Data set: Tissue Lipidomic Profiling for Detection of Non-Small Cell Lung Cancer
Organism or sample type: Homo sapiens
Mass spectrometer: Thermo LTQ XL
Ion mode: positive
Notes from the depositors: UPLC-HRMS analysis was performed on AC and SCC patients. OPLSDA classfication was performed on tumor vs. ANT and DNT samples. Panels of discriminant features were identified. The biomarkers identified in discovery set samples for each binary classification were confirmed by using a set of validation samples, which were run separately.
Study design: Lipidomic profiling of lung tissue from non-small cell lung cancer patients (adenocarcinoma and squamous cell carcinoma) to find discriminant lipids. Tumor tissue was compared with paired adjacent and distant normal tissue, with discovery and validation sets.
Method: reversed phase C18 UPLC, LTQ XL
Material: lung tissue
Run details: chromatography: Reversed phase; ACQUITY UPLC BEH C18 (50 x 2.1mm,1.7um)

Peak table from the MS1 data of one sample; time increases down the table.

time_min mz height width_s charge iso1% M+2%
13.69 568.572 4.5e4 11 1 18 3
13.69 605.523 5.5e3 8 1 37 -
13.69 786.621 4.5e3 28 - - -
13.71 840.669 1.1e4 12 - - -
13.71 862.542 4.7e3 22 - - -
13.71 769.559 4.3e3 20 - - -
13.74 714.609 8.6e3 26 - - -
13.74 746.638 6.2e3 22 - - -
13.74 788.691 4.5e3 5 - - -
13.76 759.256 7.2e3 18 1 39 -
13.85 900.689 1.4e4 15 1 48 16
13.85 594.586 1.2e4 12 1 32 -
13.85 900.707 7.1e3 18 1 64 32
13.87 227.167 2.1e4 75 - - -
13.87 825.682 1.7e4 24 - - -
13.87 184.171 7.6e3 20 - - -
13.87 825.706 5.6e3 17 - - -
13.89 118.087 4.0e4 61 - - -
13.89 392.292 3.1e4 51 1 6 -
13.89 798.607 1.3e4 14 1 45 8
13.89 228.198 1.2e4 68 - - -
13.89 146.082 6.7e3 67 - - -
13.89 791.583 4.8e3 5 1 36 -
13.92 280.165 1.3e4 20 - - -
13.92 168.125 8.4e3 25 - - -
13.92 406.332 6.1e3 49 - - -
13.92 798.621 5.5e3 15 1 59 -
13.92 782.654 4.4e3 14 1 45 -
13.92 221.062 4.3e3 11 - - -
13.94 848.656 1.2e4 16 1 51 -
13.94 670.618 1.0e4 13 1 47 22
13.94 844.628 9.5e3 8 - - -
13.94 848.674 7.6e3 14 1 52 -
13.94 672.596 5.3e3 21 1 44 -
13.94 876.706 5.1e3 12 - - -
13.94 715.611 4.8e3 26 - - -
13.94 772.644 4.4e3 28 - - -
13.96 675.681 1.1e4 26 1 38 -
13.96 840.669 5.6e3 16 - - -
13.99 328.288 1.6e4 34 - - -
